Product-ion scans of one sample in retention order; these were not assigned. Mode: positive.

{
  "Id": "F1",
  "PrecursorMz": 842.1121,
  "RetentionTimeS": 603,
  "data": {"737.506": 70, "679.465": 100, "621.423": 94, "563.380": 97, "505.338": 88, "447.295": 100, "389.254": 73, "186.125": 87, "175.134": 94, "117.092": 87}
}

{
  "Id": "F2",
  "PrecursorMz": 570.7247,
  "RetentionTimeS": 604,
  "data": {"570.724": 100, "563.380": 4, "447.299": 6, "307.108": 5, "261.136": 4, "249.064": 6, "247.048": 4, "232.114": 4, "203.093": 7, "174.073": 9}
}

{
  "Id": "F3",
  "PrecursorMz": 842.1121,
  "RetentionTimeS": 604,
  "data": {"737.510": 62, "679.465": 76, "621.424": 80, "563.380": 73, "505.337": 95, "447.296": 100, "389.253": 73, "186.125": 56, "175.134": 77, "117.092": 80}
}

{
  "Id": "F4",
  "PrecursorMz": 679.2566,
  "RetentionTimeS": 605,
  "data": {"677.458": 1, "367.144": 4, "366.141": 22, "366.089": 1, "365.138": 100, "339.115": 2, "338.109": 12, "337.106": 45, "243.097": 2}
}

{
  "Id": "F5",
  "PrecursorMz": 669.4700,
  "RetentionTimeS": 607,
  "data": {"669.473": 100, "371.245": 1, "365.136": 3, "337.112": 1, "325.201": 1, "173.156": 3, "117.092": 2, "115.112": 2}
}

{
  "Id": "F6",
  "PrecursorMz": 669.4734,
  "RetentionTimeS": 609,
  "data": {"669.471": 100, "429.283": 1, "365.138": 4, "325.199": 1, "231.194": 1, "174.154": 1, "173.154": 4, "117.093": 1, "115.114": 2}
}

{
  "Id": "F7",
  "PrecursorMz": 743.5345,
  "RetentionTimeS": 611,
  "data": {"737.505": 69, "679.459": 83, "496.332": 77, "467.312": 70, "447.296": 92, "438.289": 99, "389.253": 72, "380.248": 74, "157.123": 70, "117.091": 100}
}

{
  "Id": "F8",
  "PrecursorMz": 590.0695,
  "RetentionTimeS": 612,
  "data": {"590.070": 100, "563.381": 4, "447.294": 3, "389.253": 5, "261.135": 4, "249.063": 3, "233.112": 3, "232.115": 4, "203.093": 8, "174.072": 6}
}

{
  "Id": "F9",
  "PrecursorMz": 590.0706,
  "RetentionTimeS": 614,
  "data": {"590.070": 100, "563.381": 3, "447.297": 4, "389.251": 3, "249.062": 3, "232.114": 3, "203.093": 4, "175.070": 3, "174.072": 6, "155.080": 3}
}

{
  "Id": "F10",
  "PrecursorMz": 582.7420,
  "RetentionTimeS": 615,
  "data": {"563.381": 52, "505.334": 49, "467.312": 73, "447.294": 100, "438.290": 68, "409.268": 85, "389.253": 98, "331.209": 48, "175.134": 51, "117.091": 57}
}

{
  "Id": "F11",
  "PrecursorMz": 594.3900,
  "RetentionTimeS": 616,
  "data": {"591.405": 33, "591.075": 100, "590.738": 43, "365.146": 21, "249.062": 30, "247.048": 20, "232.115": 17, "209.032": 20, "203.093": 25, "174.073": 35}
}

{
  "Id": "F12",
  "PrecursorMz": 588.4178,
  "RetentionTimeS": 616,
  "data": {"563.379": 67, "447.295": 67, "389.252": 49, "261.137": 67, "249.063": 51, "233.113": 45, "232.114": 100, "203.092": 86, "174.073": 97, "155.080": 82}
}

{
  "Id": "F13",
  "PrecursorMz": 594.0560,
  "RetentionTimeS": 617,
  "data": {"591.410": 19, "591.075": 57, "590.738": 100, "590.404": 29, "563.381": 13, "365.148": 10, "307.106": 10, "209.033": 10, "203.092": 11, "174.073": 11}
}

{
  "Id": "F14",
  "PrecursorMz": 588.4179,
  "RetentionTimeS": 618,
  "data": {"505.335": 82, "447.294": 62, "389.250": 78, "261.139": 43, "233.113": 53, "232.114": 74, "203.094": 88, "175.068": 55, "174.073": 100, "155.080": 59}
}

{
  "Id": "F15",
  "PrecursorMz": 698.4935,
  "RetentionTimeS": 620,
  "data": {"698.493": 100, "429.283": 2, "371.250": 1, "231.199": 1, "214.158": 2, "185.134": 1, "173.155": 5, "115.111": 3}
}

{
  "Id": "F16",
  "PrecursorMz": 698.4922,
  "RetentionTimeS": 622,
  "data": {"698.494": 100, "695.479": 2, "369.260": 2, "338.114": 1, "173.155": 5, "115.115": 2}
}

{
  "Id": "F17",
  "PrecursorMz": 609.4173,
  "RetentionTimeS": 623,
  "data": {"609.418": 100, "563.382": 3, "505.335": 5, "447.293": 5, "409.271": 3, "389.254": 3, "232.116": 4, "203.094": 3, "174.072": 3, "155.077": 3}
}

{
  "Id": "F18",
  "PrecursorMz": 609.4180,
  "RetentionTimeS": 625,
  "data": {"609.417": 100, "563.377": 3, "505.336": 5, "447.293": 5, "409.272": 3, "389.253": 5, "249.062": 3, "232.116": 3, "174.072": 4, "117.091": 3}
}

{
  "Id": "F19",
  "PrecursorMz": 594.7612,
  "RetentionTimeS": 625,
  "data": {"505.337": 56, "447.295": 58, "389.254": 54, "175.132": 76, "157.123": 61, "137.107": 44, "117.091": 99, "108.086": 100, "99.080": 41, "87.045": 58}
}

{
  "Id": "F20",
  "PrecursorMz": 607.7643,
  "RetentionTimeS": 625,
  "data": {"563.381": 67, "505.343": 55, "447.292": 100, "438.290": 47, "389.253": 72, "380.247": 47, "232.115": 63, "203.093": 72, "174.072": 92, "117.092": 48}
}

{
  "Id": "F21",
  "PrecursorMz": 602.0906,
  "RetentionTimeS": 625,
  "data": {"505.338": 76, "467.311": 58, "447.294": 100, "438.289": 52, "409.270": 86, "389.254": 71, "380.246": 67, "186.125": 47, "175.133": 50, "117.092": 82}
}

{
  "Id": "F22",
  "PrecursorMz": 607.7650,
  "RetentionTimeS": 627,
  "data": {"563.375": 67, "505.337": 72, "447.295": 100, "438.293": 56, "389.251": 73, "261.135": 49, "232.115": 59, "203.094": 68, "174.073": 79, "117.091": 71}
}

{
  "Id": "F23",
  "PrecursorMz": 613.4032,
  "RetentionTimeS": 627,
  "data": {"610.754": 17, "610.422": 55, "610.086": 100, "609.752": 39, "365.149": 6, "307.104": 6, "249.062": 7, "247.049": 6, "203.094": 7, "174.072": 8}
}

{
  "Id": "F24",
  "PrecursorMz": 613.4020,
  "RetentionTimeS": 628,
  "data": {"610.756": 18, "610.423": 52, "610.086": 100, "609.753": 46, "563.378": 7, "505.337": 6, "249.063": 7, "232.115": 7, "203.095": 7, "174.072": 6}
}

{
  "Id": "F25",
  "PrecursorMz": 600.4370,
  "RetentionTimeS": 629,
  "data": {"563.379": 57, "505.337": 68, "467.312": 62, "447.293": 100, "438.292": 77, "409.771": 50, "409.270": 70, "389.252": 89, "380.250": 57, "117.091": 82}
}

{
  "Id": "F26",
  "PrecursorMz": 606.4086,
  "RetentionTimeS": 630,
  "data": {"563.378": 84, "505.338": 96, "496.332": 58, "447.296": 100, "438.289": 57, "409.267": 57, "389.251": 81, "232.116": 67, "203.093": 90, "174.072": 91}
}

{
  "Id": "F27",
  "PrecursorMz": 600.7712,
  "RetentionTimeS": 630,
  "data": {"563.380": 43, "505.338": 77, "467.313": 56, "447.297": 100, "438.293": 62, "409.268": 61, "389.254": 67, "380.247": 63, "175.133": 44, "117.091": 71}
}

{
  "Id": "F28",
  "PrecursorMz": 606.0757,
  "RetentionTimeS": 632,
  "data": {"563.379": 63, "505.332": 48, "447.294": 100, "409.271": 49, "389.255": 64, "313.199": 57, "203.092": 50, "174.073": 45, "155.079": 46, "117.091": 54}
}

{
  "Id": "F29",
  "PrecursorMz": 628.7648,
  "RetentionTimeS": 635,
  "data": {"628.764": 100, "621.426": 5, "563.377": 4, "505.336": 6, "447.299": 4, "438.292": 4, "389.250": 4, "232.116": 4, "203.094": 4, "117.092": 3}
}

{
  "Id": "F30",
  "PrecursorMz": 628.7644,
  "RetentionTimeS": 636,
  "data": {"628.764": 100, "621.420": 6, "563.380": 4, "505.335": 5, "467.313": 4, "447.298": 5, "438.291": 4, "389.252": 5, "203.093": 4, "174.072": 3}
}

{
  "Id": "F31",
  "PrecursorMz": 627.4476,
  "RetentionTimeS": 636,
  "data": {"624.038": 100, "621.421": 27, "563.375": 26, "505.334": 30, "496.332": 19, "447.298": 31, "438.289": 24, "389.252": 22, "380.248": 18, "313.201": 17}
}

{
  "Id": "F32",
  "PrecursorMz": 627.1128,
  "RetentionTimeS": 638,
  "data": {"624.038": 100, "621.420": 31, "563.379": 22, "505.337": 34, "467.312": 24, "447.296": 31, "438.289": 21, "409.269": 19, "389.253": 33, "117.092": 19}
}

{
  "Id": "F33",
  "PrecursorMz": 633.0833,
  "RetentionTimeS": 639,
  "data": {"630.438": 22, "630.104": 46, "629.768": 100, "629.432": 82, "621.419": 16, "365.147": 11, "307.109": 11, "249.064": 13, "203.093": 11, "174.072": 11}
}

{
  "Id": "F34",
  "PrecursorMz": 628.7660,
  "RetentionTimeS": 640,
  "data": {"628.766": 100, "621.421": 5, "563.379": 4, "505.337": 5, "467.312": 4, "447.295": 6, "409.270": 3, "389.253": 4, "174.072": 4, "117.092": 4}
}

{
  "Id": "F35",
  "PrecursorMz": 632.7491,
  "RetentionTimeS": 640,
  "data": {"630.436": 9, "630.103": 17, "629.766": 60, "629.434": 100, "629.100": 49, "628.769": 6, "621.421": 6, "563.380": 6, "249.062": 6, "174.071": 6}
}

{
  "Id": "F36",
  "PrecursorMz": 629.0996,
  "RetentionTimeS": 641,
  "data": {"629.099": 100, "621.424": 5, "563.377": 5, "505.336": 5, "447.294": 6, "438.289": 4, "389.253": 5, "175.134": 3, "174.072": 3, "117.091": 3}
}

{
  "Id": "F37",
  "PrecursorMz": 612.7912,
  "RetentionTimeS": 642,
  "data": {"505.338": 44, "447.295": 57, "233.174": 37, "175.133": 62, "157.123": 43, "137.107": 48, "117.091": 95, "115.076": 36, "108.087": 100, "87.046": 58}
}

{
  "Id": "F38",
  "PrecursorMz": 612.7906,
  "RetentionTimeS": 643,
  "data": {"505.336": 52, "447.293": 50, "389.252": 44, "233.176": 42, "175.133": 62, "157.122": 43, "117.091": 100, "115.075": 46, "108.086": 97, "87.046": 55}
}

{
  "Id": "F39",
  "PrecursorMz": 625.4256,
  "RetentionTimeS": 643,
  "data": {"623.035": 23, "622.032": 100, "558.019": 4, "541.009": 2, "540.008": 11, "477.991": 4, "475.995": 3, "455.988": 2, "447.294": 2, "393.972": 2}
}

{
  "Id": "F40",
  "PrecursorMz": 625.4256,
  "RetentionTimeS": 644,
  "data": {"623.035": 23, "622.032": 100, "558.019": 4, "541.013": 2, "540.008": 12, "477.991": 4, "475.996": 3, "455.988": 2, "413.978": 2, "393.972": 3}
}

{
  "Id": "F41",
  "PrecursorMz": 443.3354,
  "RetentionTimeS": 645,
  "data": {"443.338": 100, "441.315": 3, "389.172": 7, "333.112": 6, "315.097": 6, "259.034": 3, "211.997": 6, "179.068": 5}
}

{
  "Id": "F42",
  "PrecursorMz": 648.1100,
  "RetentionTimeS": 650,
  "data": {"648.111": 100, "621.423": 5, "563.378": 5, "525.859": 4, "505.334": 7, "447.296": 8, "438.287": 4, "389.252": 7, "337.105": 28, "175.134": 5}
}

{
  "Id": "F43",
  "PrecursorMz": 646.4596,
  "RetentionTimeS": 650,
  "data": {"621.423": 76, "563.378": 66, "505.334": 65, "467.812": 54, "467.310": 85, "447.293": 93, "409.272": 68, "389.254": 70, "337.105": 100, "186.124": 50}
}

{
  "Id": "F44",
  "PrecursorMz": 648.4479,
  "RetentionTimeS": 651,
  "data": {"648.447": 100, "621.421": 8, "563.378": 7, "505.336": 7, "496.332": 5, "447.297": 9, "409.269": 6, "389.250": 6, "337.106": 19, "117.091": 6}
}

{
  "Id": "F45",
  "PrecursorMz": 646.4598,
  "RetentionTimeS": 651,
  "data": {"621.422": 81, "563.375": 69, "505.337": 87, "496.331": 68, "467.313": 71, "447.293": 87, "438.290": 66, "389.252": 100, "337.106": 64, "117.092": 63}
}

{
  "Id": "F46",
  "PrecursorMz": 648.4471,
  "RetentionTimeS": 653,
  "data": {"648.447": 100, "621.423": 7, "563.377": 5, "505.337": 6, "467.311": 4, "447.294": 7, "438.290": 6, "389.254": 5, "337.106": 9, "117.092": 5}
}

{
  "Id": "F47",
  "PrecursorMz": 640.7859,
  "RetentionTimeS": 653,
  "data": {"563.379": 54, "505.339": 54, "496.333": 45, "467.310": 58, "447.296": 100, "438.292": 65, "409.269": 69, "389.252": 77, "175.133": 57, "117.091": 74}
}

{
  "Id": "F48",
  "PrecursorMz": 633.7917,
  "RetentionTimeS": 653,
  "data": {"505.336": 30, "447.293": 46, "233.177": 29, "175.132": 61, "157.123": 36, "117.092": 69, "115.076": 49, "108.087": 100, "99.082": 30, "87.045": 29}
}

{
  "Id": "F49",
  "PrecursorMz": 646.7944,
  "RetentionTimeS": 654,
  "data": {"621.420": 71, "563.380": 67, "505.337": 93, "496.330": 42, "447.294": 100, "438.289": 71, "409.268": 62, "389.253": 66, "380.248": 49, "117.092": 49}
}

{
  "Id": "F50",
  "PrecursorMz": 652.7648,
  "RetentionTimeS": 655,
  "data": {"649.784": 30, "649.451": 80, "649.116": 100, "648.782": 25, "621.428": 23, "563.377": 23, "337.106": 92, "249.064": 29, "232.115": 23, "174.073": 23}
}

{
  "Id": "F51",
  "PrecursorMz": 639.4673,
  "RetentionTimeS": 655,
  "data": {"505.339": 59, "496.332": 62, "467.311": 63, "447.293": 95, "438.288": 78, "409.270": 65, "389.254": 100, "380.249": 70, "175.134": 55, "117.092": 60}
}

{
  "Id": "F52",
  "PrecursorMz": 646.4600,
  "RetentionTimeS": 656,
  "data": {"621.420": 73, "563.381": 68, "505.336": 84, "467.314": 63, "447.294": 100, "438.291": 67, "409.269": 56, "389.251": 66, "380.247": 53, "117.092": 58}
}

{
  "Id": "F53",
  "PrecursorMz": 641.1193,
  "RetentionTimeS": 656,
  "data": {"563.379": 66, "505.336": 87, "496.332": 60, "467.313": 72, "447.294": 100, "438.290": 79, "409.268": 98, "389.253": 78, "380.248": 63, "117.091": 64}
}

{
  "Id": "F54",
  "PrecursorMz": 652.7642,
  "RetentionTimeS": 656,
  "data": {"649.783": 30, "649.450": 75, "649.115": 100, "648.778": 23, "621.423": 19, "563.382": 18, "337.107": 75, "249.062": 25, "232.115": 21, "174.073": 23}
}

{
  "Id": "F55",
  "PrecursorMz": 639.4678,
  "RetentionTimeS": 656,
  "data": {"505.337": 62, "496.332": 52, "467.312": 39, "447.295": 100, "438.290": 70, "409.269": 72, "389.252": 79, "380.250": 47, "175.133": 39, "117.091": 56}
}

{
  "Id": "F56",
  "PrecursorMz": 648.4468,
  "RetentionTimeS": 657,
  "data": {"648.447": 100, "621.420": 5, "563.379": 5, "505.337": 6, "447.296": 7, "438.291": 5, "409.270": 5, "389.252": 6, "337.106": 5, "117.092": 4}
}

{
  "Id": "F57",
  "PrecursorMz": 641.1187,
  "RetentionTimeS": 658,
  "data": {"563.380": 57, "505.338": 76, "496.334": 59, "467.312": 69, "447.296": 100, "438.289": 78, "409.268": 68, "389.253": 75, "380.247": 60, "117.092": 85}
}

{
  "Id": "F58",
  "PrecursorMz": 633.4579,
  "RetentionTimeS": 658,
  "data": {"447.295": 41, "389.251": 33, "233.174": 37, "175.133": 53, "166.128": 34, "157.123": 48, "137.107": 34, "117.091": 82, "108.087": 100, "87.045": 43}
}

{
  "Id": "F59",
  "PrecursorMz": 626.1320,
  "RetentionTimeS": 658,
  "data": {"624.038": 20, "623.035": 100, "622.033": 11, "541.010": 10, "540.007": 4, "478.994": 3, "175.134": 3, "117.092": 7, "115.075": 3, "99.081": 3}
}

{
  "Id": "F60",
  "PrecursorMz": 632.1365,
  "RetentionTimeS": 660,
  "data": {"447.296": 45, "389.256": 47, "233.173": 49, "175.133": 71, "166.128": 54, "157.123": 60, "137.107": 59, "117.091": 97, "115.076": 48, "108.086": 100}
}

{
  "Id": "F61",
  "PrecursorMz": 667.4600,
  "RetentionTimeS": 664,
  "data": {"667.458": 100, "621.421": 6, "563.378": 5, "505.340": 7, "447.295": 8, "389.252": 5, "232.114": 5, "186.122": 5, "117.092": 5, "115.076": 6}
}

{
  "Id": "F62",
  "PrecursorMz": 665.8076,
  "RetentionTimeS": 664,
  "data": {"621.415": 74, "563.379": 100, "505.336": 99, "467.309": 73, "447.295": 93, "438.291": 87, "389.254": 67, "380.249": 69, "117.092": 76, "115.076": 59}
}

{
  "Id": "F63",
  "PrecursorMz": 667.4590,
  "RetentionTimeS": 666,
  "data": {"667.460": 100, "621.420": 8, "563.375": 7, "505.335": 7, "496.330": 5, "467.312": 7, "447.294": 9, "438.288": 5, "409.264": 5, "389.252": 6}
}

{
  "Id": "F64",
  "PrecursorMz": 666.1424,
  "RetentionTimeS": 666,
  "data": {"621.419": 80, "563.381": 62, "505.338": 98, "496.335": 71, "467.311": 58, "447.294": 100, "438.291": 62, "409.267": 56, "389.253": 66, "117.092": 74}
}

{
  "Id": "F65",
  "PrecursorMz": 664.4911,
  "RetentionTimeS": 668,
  "data": {"621.422": 70, "563.383": 87, "505.338": 83, "467.311": 59, "447.294": 100, "438.291": 60, "409.269": 73, "389.253": 77, "175.133": 57, "117.091": 63}
}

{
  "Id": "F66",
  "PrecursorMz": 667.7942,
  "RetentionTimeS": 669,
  "data": {"667.794": 100, "621.421": 7, "563.380": 6, "505.336": 7, "496.332": 5, "447.295": 7, "438.289": 5, "409.269": 7, "389.253": 6, "117.091": 5}
}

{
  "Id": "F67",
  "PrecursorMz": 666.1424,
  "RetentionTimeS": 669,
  "data": {"621.420": 78, "563.378": 81, "505.340": 81, "496.333": 53, "467.308": 74, "447.295": 100, "438.291": 74, "409.268": 79, "389.253": 92, "380.248": 56}
}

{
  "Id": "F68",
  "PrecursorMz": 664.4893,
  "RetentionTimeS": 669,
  "data": {"621.421": 85, "563.379": 74, "505.334": 94, "496.332": 54, "467.311": 73, "447.295": 100, "438.290": 70, "409.268": 62, "389.253": 72, "117.092": 72}
}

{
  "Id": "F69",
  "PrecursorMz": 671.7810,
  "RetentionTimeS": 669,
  "data": {"669.133": 10, "668.798": 42, "668.464": 84, "668.129": 100, "667.795": 16, "621.419": 7, "563.380": 7, "249.063": 9, "232.114": 6, "174.074": 6}
}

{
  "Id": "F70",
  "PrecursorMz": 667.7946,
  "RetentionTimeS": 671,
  "data": {"667.794": 100, "621.422": 6, "563.378": 5, "505.336": 6, "467.311": 5, "447.293": 8, "438.288": 7, "409.270": 5, "389.252": 5, "117.091": 4}
}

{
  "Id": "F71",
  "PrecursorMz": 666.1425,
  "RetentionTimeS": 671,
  "data": {"621.420": 96, "563.380": 77, "505.336": 93, "467.311": 77, "447.293": 100, "438.290": 71, "409.269": 79, "389.251": 84, "380.248": 63, "117.091": 66}
}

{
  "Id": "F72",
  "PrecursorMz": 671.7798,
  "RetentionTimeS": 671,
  "data": {"669.131": 12, "668.796": 44, "668.464": 88, "668.129": 100, "667.794": 19, "621.418": 7, "365.146": 7, "307.104": 7, "249.063": 8, "174.071": 8}
}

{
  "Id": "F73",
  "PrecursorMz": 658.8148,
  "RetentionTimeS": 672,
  "data": {"563.381": 71, "505.338": 75, "496.333": 62, "467.311": 72, "447.294": 100, "438.290": 97, "409.268": 74, "389.253": 78, "380.247": 69, "175.132": 70}
}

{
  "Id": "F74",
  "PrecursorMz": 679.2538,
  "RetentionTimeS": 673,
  "data": {"621.415": 6, "505.338": 5, "447.296": 6, "389.252": 6, "366.140": 19, "365.137": 100, "338.109": 6, "337.107": 51, "186.122": 4, "115.076": 5}
}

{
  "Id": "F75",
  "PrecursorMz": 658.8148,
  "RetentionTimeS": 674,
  "data": {"505.335": 66, "496.335": 60, "467.310": 61, "447.294": 100, "438.290": 88, "409.268": 82, "389.250": 81, "380.249": 52, "175.132": 56, "117.092": 66}
}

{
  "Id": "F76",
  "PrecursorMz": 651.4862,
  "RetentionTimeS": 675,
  "data": {"505.338": 28, "447.294": 24, "338.110": 24, "337.105": 100, "233.175": 23, "175.134": 30, "137.107": 28, "117.090": 41, "115.076": 25, "108.087": 57}
}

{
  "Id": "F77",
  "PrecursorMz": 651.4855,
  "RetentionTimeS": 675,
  "data": {"505.334": 24, "447.295": 25, "337.106": 100, "233.175": 23, "175.133": 33, "157.122": 31, "137.107": 24, "117.091": 39, "108.086": 59, "87.045": 28}
}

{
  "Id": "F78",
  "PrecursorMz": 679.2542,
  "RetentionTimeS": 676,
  "data": {"677.466": 8, "677.116": 6, "676.797": 8, "496.334": 7, "447.293": 7, "366.140": 17, "365.136": 100, "338.107": 10, "337.104": 54, "99.083": 6}
}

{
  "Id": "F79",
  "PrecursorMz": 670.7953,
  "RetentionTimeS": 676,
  "data": {"669.130": 3, "668.796": 10, "668.462": 27, "668.128": 57, "667.793": 100, "667.460": 62, "621.421": 2, "447.293": 1, "249.064": 2, "232.116": 1}
}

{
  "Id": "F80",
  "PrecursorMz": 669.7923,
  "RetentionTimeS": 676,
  "data": {"668.128": 59, "667.794": 100, "667.459": 93, "621.419": 3, "563.378": 2, "505.335": 2, "447.296": 3, "438.289": 2, "389.254": 2, "117.091": 2}
}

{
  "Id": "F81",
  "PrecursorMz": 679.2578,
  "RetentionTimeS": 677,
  "data": {"677.461": 8, "677.131": 11, "676.787": 10, "505.335": 6, "447.296": 6, "389.250": 5, "366.140": 22, "365.138": 100, "338.105": 7, "337.107": 51}
}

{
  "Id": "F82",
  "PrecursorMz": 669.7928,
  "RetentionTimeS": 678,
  "data": {"668.128": 60, "667.794": 100, "667.460": 99, "621.423": 3, "563.377": 3, "505.338": 2, "496.834": 2, "447.294": 3, "409.269": 2, "389.251": 3}
}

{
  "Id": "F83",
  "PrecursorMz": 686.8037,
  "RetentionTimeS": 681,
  "data": {"686.806": 100, "679.467": 10, "621.413": 6, "505.336": 8, "467.314": 8, "447.294": 8, "438.291": 6, "409.268": 9, "389.253": 6, "380.249": 8}
}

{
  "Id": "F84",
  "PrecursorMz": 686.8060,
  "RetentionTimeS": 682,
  "data": {"686.805": 100, "679.456": 8, "563.378": 6, "505.336": 7, "447.293": 11, "438.291": 8, "409.270": 9, "389.250": 8, "380.245": 7, "117.090": 8}
}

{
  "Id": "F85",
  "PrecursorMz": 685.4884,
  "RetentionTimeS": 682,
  "data": {"679.462": 78, "621.416": 64, "563.380": 76, "505.336": 86, "467.311": 76, "447.292": 100, "438.292": 84, "380.249": 89, "175.133": 69, "117.091": 69}
}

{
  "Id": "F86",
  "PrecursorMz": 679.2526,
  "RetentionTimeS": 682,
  "data": {"677.462": 17, "677.124": 24, "676.787": 21, "447.292": 11, "409.268": 11, "366.140": 20, "365.137": 100, "338.108": 11, "337.106": 40, "117.091": 13}
}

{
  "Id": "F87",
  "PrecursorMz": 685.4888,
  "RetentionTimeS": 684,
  "data": {"679.462": 88, "621.421": 85, "505.336": 79, "496.332": 69, "467.309": 77, "447.295": 100, "438.290": 73, "409.268": 92, "389.252": 84, "117.090": 70}
}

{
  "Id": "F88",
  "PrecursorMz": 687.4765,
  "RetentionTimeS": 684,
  "data": {"687.477": 100, "679.462": 10, "621.422": 12, "505.336": 10, "467.310": 12, "447.294": 13, "438.291": 12, "409.271": 12, "389.254": 9, "380.248": 9}
}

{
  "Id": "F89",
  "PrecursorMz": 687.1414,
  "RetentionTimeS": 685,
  "data": {"687.141": 100, "679.465": 7, "621.422": 8, "563.380": 6, "505.338": 6, "467.312": 6, "447.295": 8, "438.289": 7, "409.268": 6, "389.251": 5}
}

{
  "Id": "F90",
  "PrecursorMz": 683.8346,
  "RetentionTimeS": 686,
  "data": {"679.466": 82, "621.420": 100, "563.380": 65, "505.335": 82, "467.313": 74, "447.294": 96, "438.289": 79, "409.270": 76, "389.253": 79, "117.091": 62}
}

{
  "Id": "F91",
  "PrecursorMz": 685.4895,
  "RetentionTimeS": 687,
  "data": {"679.462": 98, "621.421": 68, "563.379": 75, "505.337": 88, "467.311": 65, "447.294": 97, "438.291": 78, "409.268": 81, "389.251": 100, "117.091": 77}
}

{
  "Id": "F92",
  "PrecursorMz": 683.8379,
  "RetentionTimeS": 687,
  "data": {"679.463": 89, "621.419": 88, "563.379": 85, "505.336": 82, "467.311": 89, "447.294": 100, "438.289": 84, "409.269": 80, "389.252": 75, "117.091": 80}
}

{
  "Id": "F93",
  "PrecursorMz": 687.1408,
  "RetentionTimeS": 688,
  "data": {"687.141": 100, "679.462": 7, "621.423": 5, "563.380": 5, "505.337": 5, "467.311": 7, "447.295": 7, "438.290": 7, "409.268": 7, "389.253": 6}
}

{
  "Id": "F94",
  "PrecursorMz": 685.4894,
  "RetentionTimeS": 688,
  "data": {"679.465": 94, "621.421": 91, "563.379": 71, "505.335": 81, "467.313": 68, "447.294": 99, "438.291": 87, "409.268": 100, "380.248": 62, "117.091": 66}
}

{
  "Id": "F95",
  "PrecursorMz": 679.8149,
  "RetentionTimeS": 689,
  "data": {"621.422": 31, "563.380": 38, "505.335": 44, "467.311": 35, "447.295": 60, "438.294": 44, "409.271": 39, "365.138": 100, "337.106": 48, "117.091": 45}
}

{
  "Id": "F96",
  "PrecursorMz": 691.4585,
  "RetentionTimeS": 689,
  "data": {"691.464": 7, "688.479": 22, "688.144": 46, "687.810": 100, "687.479": 19, "687.145": 6, "679.462": 7, "597.315": 6, "563.377": 8, "174.072": 7}
}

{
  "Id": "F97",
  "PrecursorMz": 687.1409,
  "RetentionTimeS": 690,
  "data": {"687.141": 100, "679.464": 7, "621.421": 6, "563.378": 5, "505.336": 6, "496.331": 5, "467.311": 7, "447.294": 7, "438.289": 7, "409.267": 7}
}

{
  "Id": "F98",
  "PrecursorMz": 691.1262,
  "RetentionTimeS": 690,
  "data": {"688.474": 12, "688.145": 49, "687.810": 83, "687.476": 100, "687.144": 15, "679.458": 7, "621.422": 5, "563.374": 5, "203.093": 5, "174.073": 5}
}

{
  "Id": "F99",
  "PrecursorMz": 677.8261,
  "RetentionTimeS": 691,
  "data": {"505.338": 34, "496.332": 31, "467.311": 35, "447.295": 41, "438.290": 35, "409.269": 41, "380.247": 31, "365.136": 100, "337.106": 46, "117.091": 31}
}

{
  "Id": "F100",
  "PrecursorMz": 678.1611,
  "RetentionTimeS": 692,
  "data": {"505.337": 37, "496.332": 31, "467.310": 40, "447.293": 45, "438.289": 42, "409.270": 43, "380.246": 38, "365.137": 100, "337.105": 44, "117.091": 36}
}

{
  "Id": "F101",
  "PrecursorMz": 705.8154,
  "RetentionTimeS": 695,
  "data": {"705.818": 63, "687.155": 8, "621.428": 6, "525.350": 7, "496.328": 10, "466.293": 6, "366.139": 18, "365.137": 100, "203.093": 7, "186.125": 8}
}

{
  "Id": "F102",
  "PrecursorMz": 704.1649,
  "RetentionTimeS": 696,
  "data": {"563.376": 11, "467.314": 10, "438.294": 17, "409.264": 11, "389.249": 13, "366.143": 17, "365.138": 100, "290.160": 11, "203.095": 11, "115.076": 9}
}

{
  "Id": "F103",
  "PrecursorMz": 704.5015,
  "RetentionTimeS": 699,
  "data": {"621.422": 15, "563.379": 23, "525.351": 16, "496.332": 19, "438.290": 12, "389.253": 15, "366.140": 21, "365.137": 100, "117.091": 13, "99.081": 11}
}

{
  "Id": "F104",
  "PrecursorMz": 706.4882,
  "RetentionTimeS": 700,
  "data": {"706.488": 100, "679.458": 7, "505.339": 7, "467.311": 7, "438.289": 9, "409.269": 6, "389.254": 6, "366.140": 8, "365.137": 45, "117.090": 6}
}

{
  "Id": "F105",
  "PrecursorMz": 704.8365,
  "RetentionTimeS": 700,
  "data": {"679.464": 27, "505.337": 14, "447.294": 16, "438.292": 24, "389.251": 19, "380.247": 14, "366.141": 14, "365.138": 100, "175.133": 20, "117.092": 16}
}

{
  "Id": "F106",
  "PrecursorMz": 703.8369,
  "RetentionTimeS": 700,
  "data": {"679.460": 22, "621.420": 23, "525.354": 20, "467.309": 20, "447.297": 24, "438.288": 28, "409.269": 21, "365.138": 100, "175.132": 24, "117.092": 22}
}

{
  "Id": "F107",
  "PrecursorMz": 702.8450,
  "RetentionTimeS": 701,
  "data": {"679.462": 55, "563.380": 59, "496.329": 57, "467.310": 76, "447.294": 74, "409.271": 69, "365.137": 100, "175.134": 67, "117.090": 74, "115.076": 63}
}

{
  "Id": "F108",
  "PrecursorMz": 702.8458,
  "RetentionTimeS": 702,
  "data": {"679.459": 54, "621.417": 43, "467.308": 52, "447.294": 75, "438.292": 46, "409.268": 70, "389.252": 48, "380.247": 44, "365.135": 100, "117.091": 51}
}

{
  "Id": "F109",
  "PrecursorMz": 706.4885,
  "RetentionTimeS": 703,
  "data": {"706.488": 100, "679.460": 6, "505.339": 6, "467.310": 5, "447.293": 7, "438.290": 7, "409.267": 5, "389.252": 6, "380.246": 5, "365.137": 18}
}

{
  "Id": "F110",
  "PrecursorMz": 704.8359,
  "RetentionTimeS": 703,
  "data": {"679.457": 54, "621.420": 41, "563.378": 39, "496.332": 41, "467.310": 50, "447.295": 51, "438.288": 42, "409.268": 54, "389.251": 37, "365.136": 100}
}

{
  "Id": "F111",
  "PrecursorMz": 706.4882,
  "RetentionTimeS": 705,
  "data": {"706.489": 100, "679.464": 6, "505.335": 5, "496.332": 6, "467.310": 7, "447.295": 6, "438.288": 7, "409.268": 5, "380.248": 5, "365.137": 12}
}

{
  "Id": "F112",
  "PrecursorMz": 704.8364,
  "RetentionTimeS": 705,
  "data": {"679.465": 64, "621.421": 56, "563.376": 56, "505.337": 74, "467.311": 65, "447.294": 66, "438.290": 65, "409.269": 60, "365.138": 100, "117.092": 56}
}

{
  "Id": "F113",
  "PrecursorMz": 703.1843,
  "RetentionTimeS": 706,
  "data": {"679.463": 74, "621.423": 75, "563.377": 62, "467.312": 97, "447.295": 87, "438.288": 100, "409.268": 70, "389.253": 66, "365.137": 61, "117.091": 60}
}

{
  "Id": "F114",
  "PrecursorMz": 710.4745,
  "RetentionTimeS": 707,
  "data": {"708.158": 4, "707.829": 9, "707.490": 32, "707.157": 69, "706.823": 100, "706.490": 15, "679.457": 3, "505.334": 2, "366.139": 5, "365.138": 20}
}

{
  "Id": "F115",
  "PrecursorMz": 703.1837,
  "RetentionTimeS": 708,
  "data": {"679.463": 90, "621.419": 73, "563.380": 89, "505.336": 90, "496.330": 85, "467.311": 97, "447.292": 98, "438.291": 100, "409.268": 88, "389.253": 86}
}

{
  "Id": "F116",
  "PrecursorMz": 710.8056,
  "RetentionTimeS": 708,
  "data": {"708.157": 11, "707.827": 24, "707.492": 60, "707.157": 100, "706.823": 22, "706.487": 8, "621.418": 5, "563.377": 5, "366.139": 11, "365.138": 33}
}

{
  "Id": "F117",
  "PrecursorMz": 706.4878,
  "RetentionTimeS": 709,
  "data": {"706.488": 100, "679.461": 5, "621.421": 5, "505.335": 5, "496.332": 5, "467.311": 5, "447.294": 6, "438.288": 7, "409.269": 5, "365.137": 6}
}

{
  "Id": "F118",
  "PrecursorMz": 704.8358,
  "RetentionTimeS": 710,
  "data": {"679.463": 85, "621.419": 64, "563.379": 71, "505.335": 73, "467.311": 100, "447.292": 88, "438.289": 88, "409.266": 81, "389.250": 64, "365.136": 63}
}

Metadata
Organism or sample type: Homo sapiens
Mass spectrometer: maXis
Preparation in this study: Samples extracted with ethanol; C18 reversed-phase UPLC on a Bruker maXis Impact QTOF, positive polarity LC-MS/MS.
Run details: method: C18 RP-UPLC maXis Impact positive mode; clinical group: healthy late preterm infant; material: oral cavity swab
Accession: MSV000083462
